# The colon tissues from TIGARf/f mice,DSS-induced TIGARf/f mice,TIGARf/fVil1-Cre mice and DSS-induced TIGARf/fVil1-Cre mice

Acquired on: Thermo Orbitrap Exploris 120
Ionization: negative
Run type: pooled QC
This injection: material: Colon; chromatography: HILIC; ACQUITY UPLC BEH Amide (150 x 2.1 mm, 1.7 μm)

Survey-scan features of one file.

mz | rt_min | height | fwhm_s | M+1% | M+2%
303.233 | 3.56 | 4.0e5 | 2 | 24 | -
93.009 | 3.56 | 1.5e5 | 6 | - | -
175.828 | 3.57 | 1.4e5 | 22 | - | -
218.778 | 3.57 | 1.4e5 | 23 | - | -
176.826 | 3.58 | 5.8e5 | 27 | - | -
234.914 | 3.58 | 1.8e5 | 3 | - | -
281.249 | 3.58 | 1.1e6 | 2 | 18 | 3
555.272 | 3.60 | 3.1e5 | 2 | 28 | -
123.902 | 3.60 | 2.5e5 | 21 | - | -
223.798 | 3.60 | 1.7e5 | 5 | - | -
191.083 | 3.61 | 3.1e5 | 3 | 12 | 20
279.233 | 3.61 | 6.8e5 | 2 | 19 | -
556.304 | 3.61 | 2.6e5 | 2 | 23 | -
278.078 | 3.61 | 2.3e5 | 3 | 16 | -
418.096 | 3.61 | 5.2e5 | 4 | 17 | -
421.110 | 3.61 | 2.0e5 | 3 | 18 | -
115.999 | 3.61 | 1.7e5 | 3 | - | -
236.068 | 3.61 | 1.4e5 | 3 | - | -
425.104 | 3.62 | 1.9e5 | 2 | - | -
204.124 | 3.62 | 1.6e5 | 3 | - | -
458.348 | 3.62 | 1.5e5 | 2 | 23 | -
552.273 | 3.63 | 5.6e5 | 2 | 32 | -
509.288 | 3.64 | 1.6e5 | 3 | 28 | -
266.915 | 3.64 | 1.4e5 | 5 | - | -
253.217 | 3.65 | 3.5e5 | 4 | 18 | -
759.565 | 3.65 | 1.5e5 | 4 | 48 | -
506.289 | 3.66 | 4.0e5 | 3 | 31 | -
216.880 | 3.66 | 9.0e5 | 5 | - | -
218.876 | 3.66 | 5.6e5 | 5 | - | -
120.032 | 3.66 | 3.5e5 | 4 | - | -
247.892 | 3.66 | 3.4e5 | 4 | - | -
189.862 | 3.66 | 2.4e5 | 5 | - | -
175.828 | 3.66 | 1.4e5 | 5 | - | -
507.273 | 3.66 | 1.4e5 | 2 | 29 | -
467.301 | 3.67 | 3.6e5 | 4 | 32 | -
217.878 | 3.67 | 3.0e5 | 4 | - | -
244.897 | 3.67 | 2.5e5 | 4 | - | -
216.781 | 3.67 | 2.3e5 | 5 | - | -
191.858 | 3.67 | 1.8e5 | 5 | - | -
195.855 | 3.67 | 1.2e6 | 5 | - | -
407.280 | 3.67 | 7.3e5 | 4 | 29 | 4
190.859 | 3.67 | 6.3e5 | 5 | - | -
201.848 | 3.67 | 3.6e5 | 5 | - | -
212.786 | 3.67 | 1.3e5 | 4 | - | -
163.840 | 3.68 | 5.3e5 | 5 | - | -
144.866 | 3.68 | 5.1e5 | 5 | - | -
483.273 | 3.68 | 3.6e5 | 2 | 28 | -
171.885 | 3.68 | 3.5e5 | 4 | - | -
220.873 | 3.68 | 1.7e5 | 5 | - | -
198.904 | 3.68 | 1.4e5 | 3 | - | -
176.826 | 3.68 | 5.8e5 | 6 | - | -
165.837 | 3.68 | 5.2e5 | 5 | - | -
192.856 | 3.68 | 4.2e5 | 5 | - | -
146.863 | 3.68 | 3.8e5 | 4 | - | -
214.783 | 3.68 | 2.8e5 | 5 | - | -
761.581 | 3.69 | 1.7e5 | 4 | 41 | -
227.202 | 3.70 | 5.1e5 | 3 | 15 | -
111.020 | 3.70 | 4.7e5 | 1 | - | -
110.025 | 3.70 | 4.8e5 | 1 | 7 | 8
152.035 | 3.71 | 2.8e5 | 2 | - | -
328.040 | 3.71 | 1.8e5 | 3 | - | -
301.021 | 3.71 | 1.5e5 | 2 | - | -
111.020 | 3.71 | 8.5e5 | 2 | 5 | -
112.052 | 3.71 | 6.2e5 | 1 | - | -
325.065 | 3.71 | 5.6e5 | 3 | 14 | -
189.067 | 3.71 | 3.5e5 | 2 | 13 | -
153.031 | 3.71 | 2.9e5 | 2 | - | -
225.186 | 3.71 | 1.5e5 | 4 | - | -
367.045 | 3.72 | 1.7e5 | 3 | - | -
347.047 | 3.72 | 1.4e5 | 3 | - | -
112.986 | 3.72 | 6.6e5 | 5 | - | -
94.981 | 3.72 | 4.8e5 | 15 | - | -
180.034 | 3.73 | 1.4e5 | 2 | - | -
112.052 | 3.73 | 1.2e6 | 2 | 6 | -
326.111 | 3.73 | 1.0e6 | 3 | 17 | -
116.929 | 3.73 | 2.8e5 | 14 | - | -
136.892 | 3.73 | 1.9e5 | 5 | - | -
329.085 | 3.73 | 1.7e5 | 2 | - | -
79.275 | 3.74 | 2.7e5 | 1 | - | -
81.947 | 3.74 | 1.4e5 | 1 | - | -
82.277 | 3.74 | 7.9e5 | 1 | - | -
82.389 | 3.75 | 6.1e5 | 1 | - | -
428.086 | 3.75 | 4.8e5 | 10 | - | -
167.837 | 3.76 | 5.8e5 | 3 | - | -
169.834 | 3.76 | 8.1e5 | 3 | - | -
132.868 | 3.76 | 7.6e5 | 33 | - | -
87.009 | 3.76 | 5.5e5 | 1 | - | -
171.831 | 3.76 | 3.4e5 | 3 | - | -
136.863 | 3.76 | 2.4e5 | 25 | - | -
602.346 | 3.77 | 3.5e5 | 3 | 32 | -
565.362 | 3.77 | 4.5e5 | 3 | 25 | -
757.423 | 3.77 | 2.8e5 | 4 | 39 | 109
825.470 | 3.77 | 2.7e5 | 3 | 54 | -
585.353 | 3.77 | 2.4e5 | 3 | - | -
123.902 | 3.77 | 2.4e5 | 25 | - | -
798.449 | 3.77 | 2.1e5 | 3 | 43 | 42
819.523 | 3.77 | 2.1e5 | 3 | 57 | -
82.500 | 3.77 | 2.1e5 | 3 | - | -
723.504 | 3.77 | 2.1e5 | 3 | 56 | -
664.381 | 3.77 | 1.6e5 | 3 | - | -
114.056 | 3.77 | 1.4e5 | 4 | - | -
82.389 | 3.78 | 9.6e5 | 3 | - | -
81.947 | 3.78 | 7.5e5 | 3 | - | -
79.387 | 3.78 | 7.5e5 | 3 | - | -
79.497 | 3.78 | 5.1e5 | 3 | - | -
677.495 | 3.78 | 4.4e5 | 3 | 36 | -
167.878 | 3.78 | 3.1e5 | 109 | - | -
79.609 | 3.78 | 2.3e5 | 3 | - | -
795.432 | 3.78 | 2.0e5 | 3 | 50 | -
763.509 | 3.78 | 1.6e5 | 3 | 65 | -
202.079 | 3.78 | 1.2e6 | 4 | 14 | -
538.352 | 3.78 | 5.1e5 | 3 | 33 | -
82.059 | 3.78 | 3.0e5 | 3 | - | -
199.170 | 3.78 | 1.9e5 | 3 | - | -
636.424 | 3.78 | 1.6e5 | 3 | - | -
508.340 | 3.78 | 1.5e5 | 3 | - | -
580.362 | 3.78 | 7.9e5 | 3 | 38 | -
203.087 | 3.78 | 2.9e5 | 3 | - | -
813.535 | 3.79 | 3.1e5 | 2 | 57 | -
169.878 | 3.79 | 3.0e5 | 82 | - | -
93.021 | 3.79 | 2.6e5 | 14 | - | -
293.052 | 3.80 | 4.3e5 | 2 | - | -
192.990 | 3.80 | 2.4e5 | 2 | - | -
92.025 | 3.80 | 2.1e5 | 2 | - | -
293.020 | 3.80 | 1.7e5 | 3 | - | -
232.999 | 3.80 | 1.6e5 | 2 | - | -
658.394 | 3.80 | 1.6e5 | 1 | - | -
220.009 | 3.80 | 5.4e5 | 2 | 9 | -
119.947 | 3.80 | 4.5e5 | 3 | - | -
217.034 | 3.80 | 1.9e5 | 3 | - | -
315.002 | 3.80 | 1.5e5 | 2 | - | -
578.346 | 3.81 | 9.4e5 | 3 | 35 | -
207.953 | 3.81 | 3.4e5 | 3 | - | -
136.892 | 3.81 | 2.3e5 | 3 | - | -
121.944 | 3.81 | 1.5e5 | 3 | - | -
630.367 | 3.82 | 1.5e5 | 1 | - | -
101.024 | 3.82 | 1.4e5 | 4 | - | -
608.393 | 3.82 | 4.2e5 | 3 | 36 | -
557.321 | 3.82 | 4.1e5 | 3 | - | -
610.409 | 3.82 | 2.0e5 | 3 | - | -
174.829 | 3.83 | 9.0e5 | 2 | - | -
537.331 | 3.83 | 7.5e5 | 3 | - | -
197.852 | 3.83 | 4.3e5 | 2 | - | -
480.309 | 3.83 | 4.2e5 | 3 | 27 | -
530.302 | 3.83 | 3.5e5 | 3 | 26 | 30
195.855 | 3.83 | 3.3e5 | 2 | - | -
636.349 | 3.83 | 2.8e5 | 3 | 31 | -
176.826 | 3.83 | 2.6e5 | 2 | - | -
199.850 | 3.83 | 2.5e5 | 2 | - | -
626.346 | 3.83 | 6.3e5 | 3 | 43 | 13
596.393 | 3.83 | 2.6e5 | 3 | 34 | -
405.264 | 3.83 | 1.9e5 | 3 | 28 | -
556.352 | 3.84 | 5.1e5 | 3 | - | -
538.334 | 3.84 | 2.2e5 | 3 | 29 | -
112.986 | 3.85 | 6.7e5 | 7 | - | -
603.349 | 3.85 | 6.5e5 | 3 | - | -
606.378 | 3.85 | 3.3e5 | 3 | 30 | -
559.337 | 3.85 | 2.7e5 | 3 | - | -
552.330 | 3.85 | 1.8e5 | 3 | 32 | -
664.381 | 3.85 | 1.0e6 | 3 | 33 | 7
560.330 | 3.85 | 3.7e5 | 3 | - | -
466.091 | 3.85 | 2.0e5 | 3 | 46 | -
640.336 | 3.85 | 1.8e5 | 3 | 40 | 45
667.356 | 3.85 | 1.6e5 | 3 | - | -
680.355 | 3.85 | 1.4e5 | 3 | 45 | -
746.384 | 3.86 | 1.5e5 | 3 | - | -
585.352 | 3.86 | 1.1e6 | 3 | 30 | 7
604.362 | 3.86 | 5.1e5 | 3 | 37 | -
558.333 | 3.87 | 9.8e5 | 3 | - | -
740.370 | 3.87 | 3.1e5 | 3 | 46 | -
583.337 | 3.87 | 2.2e5 | 3 | - | -
610.372 | 3.87 | 2.1e5 | 2 | - | -
563.347 | 3.87 | 6.0e5 | 3 | 28 | -
662.365 | 3.87 | 2.1e5 | 3 | 30 | -
243.899 | 3.88 | 8.0e5 | 3 | - | -
245.895 | 3.88 | 3.1e5 | 2 | - | -
556.319 | 3.88 | 1.9e5 | 3 | - | -
268.920 | 3.88 | 1.6e5 | 3 | - | -
165.837 | 3.88 | 1.6e5 | 5 | - | -
506.325 | 3.88 | 2.8e5 | 3 | 26 | -
216.880 | 3.88 | 2.3e5 | 2 | - | -
163.840 | 3.88 | 2.0e5 | 2 | - | -
561.331 | 3.89 | 5.5e5 | 3 | 29 | -
581.321 | 3.89 | 2.2e5 | 3 | - | -
131.071 | 3.90 | 6.4e5 | 2 | - | -
392.120 | 3.90 | 2.3e5 | 5 | 20 | -
566.346 | 3.90 | 1.6e5 | 2 | - | -
171.986 | 3.90 | 1.5e5 | 5 | - | -
464.315 | 3.90 | 6.4e5 | 3 | 28 | -
582.342 | 3.90 | 2.6e5 | 3 | - | -
470.323 | 3.90 | 2.4e5 | 3 | - | -
140.986 | 3.90 | 2.0e5 | 3 | - | -
660.349 | 3.90 | 1.8e5 | 3 | 43 | -
211.036 | 3.90 | 1.5e5 | 9 | - | -
504.309 | 3.91 | 3.6e5 | 3 | - | -
243.018 | 3.91 | 1.6e5 | 3 | - | -
467.301 | 3.91 | 1.5e5 | 3 | - | -
526.314 | 3.91 | 1.5e5 | 3 | - | -
223.072 | 3.91 | 1.4e5 | 6 | - | -
407.279 | 3.91 | 1.4e5 | 3 | 32 | -
